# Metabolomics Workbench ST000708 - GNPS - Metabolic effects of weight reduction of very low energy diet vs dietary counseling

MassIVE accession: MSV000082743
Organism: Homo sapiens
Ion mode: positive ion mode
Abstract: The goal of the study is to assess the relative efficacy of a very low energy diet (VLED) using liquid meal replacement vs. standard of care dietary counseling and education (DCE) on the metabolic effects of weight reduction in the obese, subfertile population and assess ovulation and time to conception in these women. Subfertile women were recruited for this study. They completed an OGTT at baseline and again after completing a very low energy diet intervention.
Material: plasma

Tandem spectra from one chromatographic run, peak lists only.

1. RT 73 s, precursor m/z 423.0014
strong (>30%): 214.988 257.012 302.948 406.179
medium (5-30%): 154.929 214.950 215.009 215.035 256.953 259.968 302.996 393.053
weak (<5%): 319.002

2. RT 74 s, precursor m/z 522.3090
strong (>30%): 184.074 319.194 463.238
medium (5-30%): 98.976 182.996 185.076 186.080 403.217 419.241 463.283 504.329 505.236

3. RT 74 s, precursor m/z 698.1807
strong (>30%): 638.156 698.175
medium (5-30%): 521.137 594.169
weak (<5%): 656.161

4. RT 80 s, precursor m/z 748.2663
strong (>30%): 630.190
medium (5-30%): 688.240 748.261

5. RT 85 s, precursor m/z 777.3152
strong (>30%): 630.193
medium (5-30%): 616.178 617.180 618.185 717.294 777.315

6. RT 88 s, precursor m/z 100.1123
strong (>30%): 55.057 83.087 100.114
medium (5-30%): 53.044 58.069

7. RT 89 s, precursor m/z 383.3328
strong (>30%): 383.331
medium (5-30%): 130.933 282.139 323.166
weak (<5%): 59.064 81.071 109.099 218.945 240.086 280.113 305.236 342.164 348.298 365.357

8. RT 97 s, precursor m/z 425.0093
strong (>30%): 172.977 175.915 304.898 380.987
medium (5-30%): 112.925 216.949 244.940 258.928 259.019 260.961 260.997 364.996 365.189 380.955

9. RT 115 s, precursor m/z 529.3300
strong (>30%): 529.329
medium (5-30%): 104.107 445.202 492.341 499.788
weak (<5%): 136.929 162.948 240.100 309.214 327.287 327.312 473.148 489.232 492.285

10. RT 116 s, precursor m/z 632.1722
strong (>30%): 632.171
medium (5-30%): 498.145 542.134 570.176 572.138 573.164 614.160
weak (<5%): 500.142 511.176 529.203 559.146 572.159 615.164 615.192

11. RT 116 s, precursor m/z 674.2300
strong (>30%): 614.181 616.177
medium (5-30%): 674.228
weak (<5%): 555.169 557.157

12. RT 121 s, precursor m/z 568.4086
strong (>30%): 510.355
medium (5-30%): 184.073 492.344 568.412

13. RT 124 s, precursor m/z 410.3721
strong (>30%): 410.374
medium (5-30%): 59.063
weak (<5%): 127.088 149.023 151.074 180.110 322.258 374.312 375.248 392.305 392.334 393.280 393.302 393.341

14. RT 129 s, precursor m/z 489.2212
strong (>30%): 321.024 377.090 433.156 489.216
medium (5-30%): 147.018 175.014 321.056

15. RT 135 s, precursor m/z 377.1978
strong (>30%): 256.964 377.198
medium (5-30%): 98.974 256.992 295.192
weak (<5%): 256.163 257.975

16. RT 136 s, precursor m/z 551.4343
strong (>30%): 295.196 551.430
weak (<5%): 313.199

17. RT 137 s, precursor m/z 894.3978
strong (>30%): 638.159 894.401
medium (5-30%): 521.139 594.170
weak (<5%): 656.174

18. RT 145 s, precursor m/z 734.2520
strong (>30%): 616.176
medium (5-30%): 638.156 674.229 734.251

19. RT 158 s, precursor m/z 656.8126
strong (>30%): 581.238 583.246 637.303 639.311 640.314
medium (5-30%): 525.177 527.179 582.244 584.255 638.305 654.332 656.809
weak (<5%): 526.180 616.161

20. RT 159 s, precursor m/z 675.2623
strong (>30%): 675.260
medium (5-30%): 615.182 616.176 617.179
weak (<5%): 555.153 556.158 614.179 673.117

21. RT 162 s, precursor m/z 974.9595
strong (>30%): 637.303 659.283 974.957
medium (5-30%): 581.241 638.308 639.311 654.331 660.289
weak (<5%): 640.313 655.331 966.444

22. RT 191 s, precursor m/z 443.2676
strong (>30%): 309.209 323.224 383.249 443.265

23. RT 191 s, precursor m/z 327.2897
strong (>30%): 327.291
medium (5-30%): 98.983 174.992
weak (<5%): 57.073 71.085 83.088 85.102 95.087 97.104 168.055 215.020 251.003 251.041 271.257

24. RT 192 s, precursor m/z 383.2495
strong (>30%): 323.225
medium (5-30%): 383.254

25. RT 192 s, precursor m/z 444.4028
strong (>30%): 310.213 324.229
medium (5-30%): 100.113 309.208 323.225 384.247
weak (<5%): 383.246 427.394

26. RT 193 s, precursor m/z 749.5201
strong (>30%): 629.480 689.499 749.519
medium (5-30%): 405.232 465.251 615.460
weak (<5%): 367.286 391.203 437.255 616.187 705.496

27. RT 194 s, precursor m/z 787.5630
strong (>30%): 443.267 787.558
medium (5-30%): 309.210 383.247 401.251 635.492 653.501 667.517 727.536
weak (<5%): 727.497 769.555

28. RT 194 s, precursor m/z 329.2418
strong (>30%): 98.985 329.242
medium (5-30%): 174.991 176.991 251.000 252.994
weak (<5%): 80.970

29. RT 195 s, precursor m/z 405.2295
strong (>30%): 405.227
medium (5-30%): 323.231 327.289
weak (<5%): 345.226

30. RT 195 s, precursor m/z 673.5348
strong (>30%): 329.244 613.503 673.534
medium (5-30%): 367.282 389.257 631.496

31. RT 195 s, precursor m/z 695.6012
strong (>30%): 351.307 695.595
medium (5-30%): 580.526 580.544

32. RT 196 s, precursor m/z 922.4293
strong (>30%): 638.158 922.433
medium (5-30%): 521.142 594.165 656.180

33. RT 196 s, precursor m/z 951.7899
strong (>30%): 667.519
medium (5-30%): 607.486 951.793

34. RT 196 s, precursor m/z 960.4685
strong (>30%): 616.182
medium (5-30%): 617.166 618.177 676.230 960.460
weak (<5%): 675.210 675.235

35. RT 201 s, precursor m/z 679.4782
strong (>30%): 619.184 679.476
medium (5-30%): 100.112 618.191
weak (<5%): 184.076 617.178 618.166

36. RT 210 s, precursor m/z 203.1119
strong (>30%): 82.999 101.010 102.091 143.054
medium (5-30%): 101.948 143.027 161.097
weak (<5%): 101.964

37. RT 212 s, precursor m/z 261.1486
strong (>30%): 98.976 99.978 160.035
medium (5-30%): 54.990 140.001 140.022 141.006 158.995 159.026 160.000 201.019 220.055 244.113 261.149

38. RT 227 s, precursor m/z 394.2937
strong (>30%): 149.024 150.027 151.028 394.295
medium (5-30%): 152.029 168.037 169.035 195.124 229.927 271.975 282.169 311.135 333.977 377.326

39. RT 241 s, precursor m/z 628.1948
strong (>30%): 355.068 371.098 628.199
medium (5-30%): 207.031 223.061 267.001 281.053 297.079 341.017 429.087 445.117 593.167 611.164
weak (<5%): 371.133

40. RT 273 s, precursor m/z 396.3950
strong (>30%): 59.062 396.393
medium (5-30%): 321.318 338.341
weak (<5%): 303.309

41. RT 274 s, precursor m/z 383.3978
strong (>30%): 88.118 143.084 175.111 282.183 323.226 338.336
medium (5-30%): 121.094 163.150 338.361 365.323

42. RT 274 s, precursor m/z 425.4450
strong (>30%): 88.113
medium (5-30%): 88.081

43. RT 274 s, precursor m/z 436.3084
strong (>30%): 376.290 436.312
medium (5-30%): 149.023 374.275 391.285
weak (<5%): 167.034 419.312

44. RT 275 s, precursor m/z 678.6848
strong (>30%): 323.324 340.352 617.179 618.178 619.183
medium (5-30%): 184.069 227.119 338.331 339.342 339.354 405.203 618.224 619.160 661.464

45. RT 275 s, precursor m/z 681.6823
strong (>30%): 344.350
medium (5-30%): 681.689
weak (<5%): 622.201 664.444

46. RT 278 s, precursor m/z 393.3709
strong (>30%): 149.023 150.027 151.028
medium (5-30%): 71.087 109.102 167.034 168.038 169.038 280.163 281.165 376.258 393.372
weak (<5%): 57.073 113.134

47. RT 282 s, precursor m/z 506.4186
strong (>30%): 88.113
medium (5-30%): 88.074 377.099 433.161

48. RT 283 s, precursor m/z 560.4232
strong (>30%): 88.114 560.424
weak (<5%): 387.240

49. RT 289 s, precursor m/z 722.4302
strong (>30%): 621.310 722.429
medium (5-30%): 102.128
weak (<5%): 509.186 565.243

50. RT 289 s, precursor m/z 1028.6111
strong (>30%): 621.310 638.335
medium (5-30%): 565.244 1028.615
weak (<5%): 509.180

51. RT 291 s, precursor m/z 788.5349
strong (>30%): 335.257 337.273 339.289 771.518
medium (5-30%): 753.507 770.572
weak (<5%): 184.072 313.239 513.339 599.504 735.492

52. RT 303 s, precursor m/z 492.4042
strong (>30%): 102.129 475.298 492.403
medium (5-30%): 100.114 251.044 307.110 363.173 419.231
weak (<5%): 101.115 149.023 391.286

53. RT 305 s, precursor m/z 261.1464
strong (>30%): 98.976 141.003
medium (5-30%): 99.979 140.003 158.995 159.030 159.078 160.006 160.037 200.060 200.935 201.010 201.020 201.066

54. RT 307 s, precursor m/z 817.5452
strong (>30%): 817.554
medium (5-30%): 179.106 219.173 470.228 632.334 688.401 800.527
weak (<5%): 163.112 364.184 526.281 526.297 713.486 744.437 744.470

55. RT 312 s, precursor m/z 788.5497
strong (>30%): 599.499 788.557
medium (5-30%): 771.511 771.535
weak (<5%): 184.075 313.236

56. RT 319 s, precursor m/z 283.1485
strong (>30%): 102.968 114.960 171.023
medium (5-30%): 96.950 162.992 163.026 223.012 223.046 223.082 223.178 227.076 227.085 241.142 265.224

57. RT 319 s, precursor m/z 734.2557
strong (>30%): 616.177
medium (5-30%): 638.157 674.231 734.248
weak (<5%): 521.128 557.157 594.164 674.163

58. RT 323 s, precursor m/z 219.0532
strong (>30%): 98.976
medium (5-30%): 54.989 158.998 159.031

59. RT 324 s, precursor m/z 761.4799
strong (>30%): 219.172 576.505 688.405
medium (5-30%): 184.074 520.215 575.511 576.246 614.163 616.171 632.307 632.338 688.381 744.448 744.480

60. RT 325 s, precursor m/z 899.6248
strong (>30%): 899.629
medium (5-30%): 839.504
weak (<5%): 100.113 351.281 545.223 627.527 665.477 776.413 839.416 869.517 881.427
